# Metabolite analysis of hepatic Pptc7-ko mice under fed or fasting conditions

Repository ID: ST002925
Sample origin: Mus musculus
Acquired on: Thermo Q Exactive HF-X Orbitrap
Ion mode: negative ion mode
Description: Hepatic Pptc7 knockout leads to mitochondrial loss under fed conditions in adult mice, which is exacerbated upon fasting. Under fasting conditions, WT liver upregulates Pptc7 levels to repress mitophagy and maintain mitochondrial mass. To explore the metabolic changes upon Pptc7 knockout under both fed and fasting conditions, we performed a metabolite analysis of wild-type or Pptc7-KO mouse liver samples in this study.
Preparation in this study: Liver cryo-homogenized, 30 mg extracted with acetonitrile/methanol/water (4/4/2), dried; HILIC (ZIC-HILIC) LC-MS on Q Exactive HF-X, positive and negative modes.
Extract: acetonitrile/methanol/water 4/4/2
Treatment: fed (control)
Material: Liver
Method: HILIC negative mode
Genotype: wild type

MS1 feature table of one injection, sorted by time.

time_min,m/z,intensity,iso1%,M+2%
4.46,87.008,1.9e6,-,-
4.47,135.970,2.6e6,-,-
4.48,101.023,1.3e6,-,-
4.48,91.029,1.1e6,-,-
4.49,188.017,1.8e6,-,-
4.50,87.044,9.8e5,-,-
4.51,165.018,2.0e6,-,-
4.52,85.003,2.3e6,-,-
4.53,84.950,3.2e6,-,-
4.53,93.008,1.4e6,-,-
4.54,121.028,1.0e6,-,-
4.55,116.024,1.6e6,-,-
4.55,204.066,1.3e6,-,-
4.55,120.995,6.6e5,-,-
4.61,87.008,1.8e6,-,-
4.61,277.005,9.6e5,-,-
4.62,104.042,1.8e6,-,-
4.63,277.056,8.0e5,-,-
4.71,87.008,1.8e6,-,-
4.73,80.902,6.2e5,-,-
4.75,80.868,2.2e6,-,-
4.75,80.962,1.6e6,-,-
4.75,154.875,8.4e5,-,-
4.75,140.907,7.4e5,-,-
4.75,102.971,7.1e5,-,-
4.75,80.964,6.6e5,-,-
4.75,232.693,6.4e5,-,-
4.75,155.124,5.9e5,-,-
4.77,163.896,2.2e6,-,-
4.77,85.028,1.5e6,-,-
4.78,252.935,3.8e6,-,-
4.78,254.933,3.6e6,8,-
4.78,347.025,2.4e6,15,-
4.78,185.042,1.7e6,-,-
4.78,365.036,7.6e5,-,-
4.79,169.849,1.8e6,-,-
4.79,295.067,1.7e6,17,-
4.79,167.851,1.3e6,-,-
4.79,222.764,8.2e5,-,-
4.79,284.974,7.1e5,-,-
